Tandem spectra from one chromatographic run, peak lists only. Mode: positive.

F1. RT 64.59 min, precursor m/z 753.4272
736.4650 999
340.1184 383
735.2489 122
697.7217 59

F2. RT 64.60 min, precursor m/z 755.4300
738.6097 999
737.9855 568
364.4499 260
698.7070 242
342.2150 215
365.4010 192
736.7416 164
340.1751 153
393.4643 131
695.8171 124
341.1530 123
391.4712 95
696.8337 91
699.7383 83
382.0960 77
711.7671 42

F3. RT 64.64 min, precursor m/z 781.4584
656.6290 999
146.9816 788
657.6344 680
634.6567 130
292.2995 117
392.3245 87
391.3209 83
164.0076 72
635.6519 57
738.5632 56
598.4955 50
602.1039 45
214.1541 44
509.5045 43
751.8084 43
500.4361 41
159.9466 41
421.8495 40

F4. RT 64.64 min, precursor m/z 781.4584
656.8586 999
657.9229 576
390.4630 158
737.8093 129
391.4471 119
722.7787 105
721.7018 104
763.8658 103
763.0627 96
683.8295 50
738.9188 47
392.4015 41

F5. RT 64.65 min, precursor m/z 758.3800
184.0732 999
758.3828 500
395.3518 138
367.3206 76

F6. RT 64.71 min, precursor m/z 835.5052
292.2999 999
652.5991 790
264.2683 506
293.3029 450
184.0730 337
776.5905 308
265.2719 231
146.9812 122
310.3109 92
748.4941 92
280.2996 83
185.0768 81
278.2840 72
657.6725 70
311.3161 41

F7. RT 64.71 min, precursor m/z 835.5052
776.8367 999
654.8627 745
655.8827 627
292.3610 314
672.8646 172
673.8806 168
656.9290 106
817.9951 105
293.3637 95
748.7448 80
657.9490 73
816.9041 60
777.6569 48
184.1370 47
775.9785 45
652.9033 43
791.7793 40

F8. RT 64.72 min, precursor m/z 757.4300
740.1102 999
740.7717 544
738.9557 452
379.6562 344
697.8499 220
362.6716 206
184.1153 180
616.8837 142
342.2280 124
701.1271 109
659.7764 101
714.8710 92
341.2725 92
630.5469 89
631.7323 87
711.9540 85
383.6808 73
751.3988 71

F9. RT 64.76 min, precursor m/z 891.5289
831.9336 999
832.9337 649
874.0143 281
804.8838 103
522.7921 97
873.0654 96
830.9462 88
803.8873 80
708.9344 79
833.9597 58
707.9537 55

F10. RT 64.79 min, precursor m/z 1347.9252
1329.7838 999
834.8643 638
1145.1881 612
1107.9799 596
1090.5514 518
531.4815 481
806.7948 477
1315.9388 470
661.0989 454
983.0790 442
1290.4037 441
797.8833 429
1331.1763 390
1301.3549 379
798.8545 371
1330.4739 370
686.8906 367
1313.5587 366

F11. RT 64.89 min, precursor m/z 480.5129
480.5128 999
479.5392 207
480.5825 11
480.6537 8
480.3982 7
480.3663 7
480.3360 7
480.7179 7
480.6846 7
480.3038 6
480.7490 6
480.2717 6
480.2405 5

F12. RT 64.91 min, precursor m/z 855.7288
714.8538 999
184.1199 402
796.8491 296
837.9492 197
714.0601 80
796.0615 43

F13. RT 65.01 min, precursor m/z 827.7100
184.1230 999
810.1072 702
686.9321 559
768.9929 137
769.9084 103
571.7900 97
809.4174 88
599.8809 73
730.0035 67
792.0406 65
575.7432 64
648.0659 58
767.5911 48
764.8180 48

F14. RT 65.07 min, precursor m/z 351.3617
295.2598 999
296.1318 168

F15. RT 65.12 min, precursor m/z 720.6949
662.7709 999
702.8998 813
644.8451 649
184.1113 564
703.8572 459
685.8724 209
451.4352 180
579.7263 179
577.6613 154
702.0120 147
450.4584 111
601.7848 97
594.5964 94
705.9008 85
684.9392 82
423.4975 81
660.8232 77
576.6785 71

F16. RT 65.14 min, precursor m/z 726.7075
364.3926 999
708.8136 974
390.4157 580
707.7893 414
668.8568 385
363.3945 269
709.8054 110
682.8636 103
392.4202 94
669.8134 88
670.7805 79
585.6917 72
666.7643 67
681.9795 64
608.9473 63
651.8241 56
667.6639 56
609.9277 54

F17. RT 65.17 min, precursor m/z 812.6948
731.8727 999
763.8354 869
184.0748 572
627.7345 514
780.7952 441
794.8638 407
725.8087 363
605.8348 362
671.9277 289
475.4951 265
208.0498 237
756.8474 224
753.6836 204
714.8373 125
733.9106 92
754.8250 68
418.4519 55
184.9235 43

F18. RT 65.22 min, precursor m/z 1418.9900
871.7712 999
843.6934 817
872.7368 770
844.7677 765
825.6559 458
853.8042 378
826.8131 329
854.7062 300
1401.5483 283
575.7919 192
571.4199 104
869.8003 98
547.8620 96
642.1741 93
694.9557 89
897.8334 89
836.2731 79
1311.9868 76

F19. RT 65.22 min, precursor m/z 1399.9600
851.7546 999
850.7788 672
852.7356 629
822.6749 510
824.7874 376
577.7119 344
823.9590 263
575.7680 198
853.7535 187
549.7926 154
849.8417 139
576.7257 138
551.8203 103
578.8818 93
1382.2489 87
547.6786 80
833.7186 80
806.6633 77

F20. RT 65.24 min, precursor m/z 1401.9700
1355.4830 999
825.3319 518
828.1606 435
914.1290 390
1384.6052 386
838.1769 355
835.8199 354
854.7593 344
797.0468 312
1077.2651 296
1033.8457 288
579.9619 260
798.7758 252
1256.3315 245
967.0201 237
720.6870 227
1118.8579 227
631.8706 225

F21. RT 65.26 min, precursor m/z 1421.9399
274.9690 999
575.5020 336
573.4863 335
601.5179 125
547.4715 121
256.9586 105
237.2208 60
95.0856 59

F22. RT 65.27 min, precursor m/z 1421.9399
847.6761 999
849.6495 977
875.7174 399
573.6194 339
821.6594 322
575.6752 310
601.6505 114
547.6984 107
831.6959 47

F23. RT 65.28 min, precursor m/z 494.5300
476.7129 999
450.7978 430

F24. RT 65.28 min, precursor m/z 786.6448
184.0732 999
395.3519 276
423.3832 240

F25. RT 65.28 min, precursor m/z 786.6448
392.4598 999
364.4348 879
768.9091 383
184.2124 321
365.0621 80
393.1502 63

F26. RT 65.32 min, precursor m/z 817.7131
184.1739 999
633.8530 208
185.1212 195
800.9836 189
678.0118 52

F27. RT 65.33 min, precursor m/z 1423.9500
274.9690 999
575.5012 197
576.5054 193
574.4908 185
573.4871 123
577.5088 96
256.9583 85
275.9722 77
602.5265 73
548.4738 62
95.0856 60
547.4720 52

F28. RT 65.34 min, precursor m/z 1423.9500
849.7601 999
848.7511 934
850.7384 826
847.7271 667
575.7197 339
851.7279 334
876.7820 316
576.7241 292
822.6892 263
574.7300 246
875.7527 245
573.7365 244
821.6862 212
877.7316 123
602.7290 111
548.6803 95
547.6671 92
577.7017 91

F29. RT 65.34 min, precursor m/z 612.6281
357.1769 999
355.1878 619
594.7474 522
356.2081 436
595.6215 302
593.9173 245
547.7906 212
577.9172 199
559.8208 170
529.7567 132
505.7009 120
507.7665 109
358.2996 105
183.1526 102
556.7719 99
283.2635 94
561.8608 83
191.2010 80

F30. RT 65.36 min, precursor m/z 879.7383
510.5604 999
184.0730 922
696.6555 147
820.6371 91
185.0776 79
597.4780 72
219.1195 65
730.0070 60
205.1576 58
501.7173 57
124.8953 57

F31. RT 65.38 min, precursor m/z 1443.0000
868.8440 999
877.6962 854
1425.6108 854
1079.1453 828
867.9813 662
1241.2203 637
851.7397 585
849.6309 554
853.8330 499
869.7502 498
848.7122 483
871.0096 442
743.8086 428
1186.9487 414
1221.5045 388
714.9083 379
1163.1191 369
850.7958 360

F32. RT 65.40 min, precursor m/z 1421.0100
847.7798 999
848.7699 616
871.7014 488
844.8279 376
573.7007 254
574.7137 237
854.8250 213
845.6691 204
547.8340 191
872.6669 186
869.5455 180
1403.3008 164
832.7047 163
575.8445 155
846.4077 139
576.8170 138
873.7405 133
1155.1118 131

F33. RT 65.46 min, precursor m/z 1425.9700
274.9694 999
276.9734 293
577.5125 239
576.5033 229
575.4954 154
574.4941 143
578.5183 123
1309.2942 117
275.9720 107
1262.5972 98
95.0855 93
1298.4800 86
1178.5225 83
256.9589 79
1278.7007 74
1233.5919 73
714.4673 72
90.0180 70

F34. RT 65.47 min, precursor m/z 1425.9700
850.7372 999
851.7861 901
849.8043 720
852.8466 450
848.7570 440
577.7695 265
877.8749 254
823.6626 245
824.7357 242
575.6554 234
878.7484 232
576.8064 224
853.7372 204
574.7626 189
578.7686 164
865.7478 163
847.7845 153
822.7621 150

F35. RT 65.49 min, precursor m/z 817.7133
184.0817 999
632.7617 173
799.9260 152
676.8302 122
184.9698 51

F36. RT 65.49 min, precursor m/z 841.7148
184.1682 999
824.0062 595
782.9060 169
781.9427 99
656.9032 52
185.0056 44

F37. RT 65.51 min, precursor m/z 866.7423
184.0732 999
207.9979 525
146.9818 449
683.6522 274
120.9661 223
95.0856 84
659.5927 66
110.0211 45
125.0004 44
97.1012 41

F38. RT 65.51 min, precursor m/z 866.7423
807.9181 999
848.9949 692
807.0823 249
681.8624 129
687.0286 129
779.8717 123
659.8782 105
683.7648 99
725.9785 79
757.9456 73
789.9667 72
808.9497 71
835.0931 59
496.8288 56
208.1391 46
768.8767 41
849.8696 40

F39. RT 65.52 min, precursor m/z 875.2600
601.8142 999
689.9080 603
690.9528 263
857.9935 254
857.0897 210
817.0552 191
694.9087 189
815.6586 183
600.8214 104
841.9657 100
688.9615 97
840.2087 94
839.4033 86
863.7438 79
843.9250 77
184.1461 75
575.2164 71
618.9119 70

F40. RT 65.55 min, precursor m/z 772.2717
221.0842 999
184.0732 819
225.0429 814
239.0948 644
149.0449 563
299.0617 505
295.1030 305
281.0512 266
167.0555 221
369.1221 145
355.0698 123
313.1138 67
227.0222 44

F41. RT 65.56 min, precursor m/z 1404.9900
1357.9773 999
923.0831 743
1387.5449 631
1386.7471 574
1203.3169 534
1348.4741 445
851.5916 445
716.0525 377
1282.4875 350
1398.3177 337
661.5772 320
376.4288 318
819.7234 288
684.9214 281
1360.3098 280
1388.4816 279
1231.3811 277
1344.7075 267

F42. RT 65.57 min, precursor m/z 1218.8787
561.7974 999
1201.1725 751
1201.8046 500
563.7079 496
559.7966 444
615.9506 444
668.8184 355
856.9165 321
880.9453 318
590.8310 313
1161.2927 263
644.6911 258
632.8592 255
430.6769 252
658.6544 205
716.8407 196
842.2463 189
616.7820 182

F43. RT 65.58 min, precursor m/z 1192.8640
535.6411 999
1175.3613 938
1161.2574 405
563.8685 250
1031.3127 249
854.9546 248
1133.2209 238
606.6129 229
566.7358 215
587.5933 208
863.9912 195
692.8290 186
630.0852 180
705.8688 178
1135.2841 172
584.4113 169
590.6244 160
1050.9060 157

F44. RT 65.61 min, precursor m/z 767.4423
393.4828 999
749.9608 515
750.6549 347
711.7883 258
340.1028 181
749.0515 113
708.7867 71
707.7950 70
626.7943 69
723.7697 63
693.8307 54
710.8979 50
625.7632 44

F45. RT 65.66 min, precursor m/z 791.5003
607.8132 999
435.6535 757
775.8433 703
322.1917 445
775.0406 439
669.0001 376
773.9921 220
606.8281 145
323.2243 141
694.9869 120
606.0528 72
693.8665 72
705.6285 68
651.8337 65
184.1451 63
760.9611 59
733.6991 57
419.2949 52

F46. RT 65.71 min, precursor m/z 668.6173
650.6438 999
284.2947 325
266.2841 253
632.6328 104
384.3836 103

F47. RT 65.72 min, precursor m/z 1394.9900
821.7705 999
822.7101 865
847.8568 690
846.8794 656
1377.4978 587
574.6821 563
848.7833 472
806.7848 293
548.6927 256
1016.7494 255
850.6501 243
572.4033 221
849.8643 214
820.5028 211
573.7124 209
899.0006 205
819.6757 194
1140.6841 172

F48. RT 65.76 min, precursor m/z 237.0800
195.0359 999
116.9680 475
237.0830 128
134.9785 67

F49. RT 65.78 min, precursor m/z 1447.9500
847.6979 999
875.7346 975
873.7416 767
849.8274 630
573.6599 331
601.7149 314
575.7090 261
599.6934 222
872.8197 118
901.7587 94
821.7600 93
871.8402 60
874.7756 58
854.7814 56
848.9218 54
855.6775 43
857.8735 41

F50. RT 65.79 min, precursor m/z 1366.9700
790.6995 999
1349.3960 935
1348.6781 870
1334.3461 802
851.9885 715
1309.5695 684
893.0571 626
752.6338 564
793.8652 546
746.1101 514
1083.3938 511
1226.1700 470
635.8874 456
1336.8502 444
940.8666 435
856.5710 420
767.8676 406
1303.3573 399

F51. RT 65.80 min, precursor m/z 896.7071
184.1357 999
711.8633 402
879.1139 363
878.1481 213
614.7753 83
613.7385 73
880.1265 70
615.8694 63
836.9592 56
632.7869 56
838.1053 56
839.0332 53
641.8330 51
525.8413 48
809.1866 42
810.0404 41

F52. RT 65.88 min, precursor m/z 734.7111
184.1578 999
716.9399 953
676.8972 600
717.8364 483
715.8785 416
658.8812 378
491.7013 132
699.9288 124
573.7020 118
674.9913 104
593.6818 100
519.6868 100
674.0797 95
675.8765 93
185.1635 88
575.7933 82
702.8888 75
698.9752 64

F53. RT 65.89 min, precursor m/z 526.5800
507.9088 999
508.8962 57

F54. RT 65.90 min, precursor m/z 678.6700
660.9008 999
661.7953 173
659.9700 117
620.8546 81

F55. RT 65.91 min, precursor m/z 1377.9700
1319.1960 999
1175.2631 843
823.9863 729
1012.0743 651
1186.1273 496
811.4215 460
951.0671 404
1231.7438 369
1173.8960 344
1192.4269 335
343.0815 335
1077.7025 318
1251.4329 318
728.7811 304
366.3489 288
728.1098 270
1341.3865 264
1260.2917 245

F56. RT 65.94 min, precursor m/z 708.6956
690.9586 999
650.8164 540
632.8801 306
691.9517 251
689.9886 188
603.8215 137
651.7993 135
465.6620 123
467.6521 119
652.7490 111
493.6600 90
663.9017 79
673.0503 79
673.9235 74
437.6573 74
621.9725 61
519.7617 61
646.0299 59

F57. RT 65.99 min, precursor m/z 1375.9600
1358.5039 999
1317.3617 398
892.7966 391
613.8503 326
1108.3146 291
815.8336 264
1009.4110 264
502.1894 239
1175.5798 208
1022.1035 203
1159.9032 200
854.0872 179
920.2343 175
1189.0905 175
1370.8248 173
744.5554 167
720.7933 158
773.8574 156

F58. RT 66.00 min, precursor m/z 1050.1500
525.5797 999
524.5760 508
526.5830 504

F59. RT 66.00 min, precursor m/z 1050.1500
525.7615 999
524.7944 657
526.7147 394

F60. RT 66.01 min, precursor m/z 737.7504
719.9600 999
702.5977 659
681.8146 560
679.9355 384
720.9226 376
632.8630 322
650.8699 273
677.9930 272
674.9498 187
719.0283 136
489.7866 84
571.6014 80
695.7159 78
625.8157 67
477.5572 66
277.3152 65
663.4901 64
703.6105 60

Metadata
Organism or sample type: Homo sapiens
Mass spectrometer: LTQ Orbitrap Velos
Material: primary human airway epithelial cells
Time: 0 h
Treatment: mock infection
Method: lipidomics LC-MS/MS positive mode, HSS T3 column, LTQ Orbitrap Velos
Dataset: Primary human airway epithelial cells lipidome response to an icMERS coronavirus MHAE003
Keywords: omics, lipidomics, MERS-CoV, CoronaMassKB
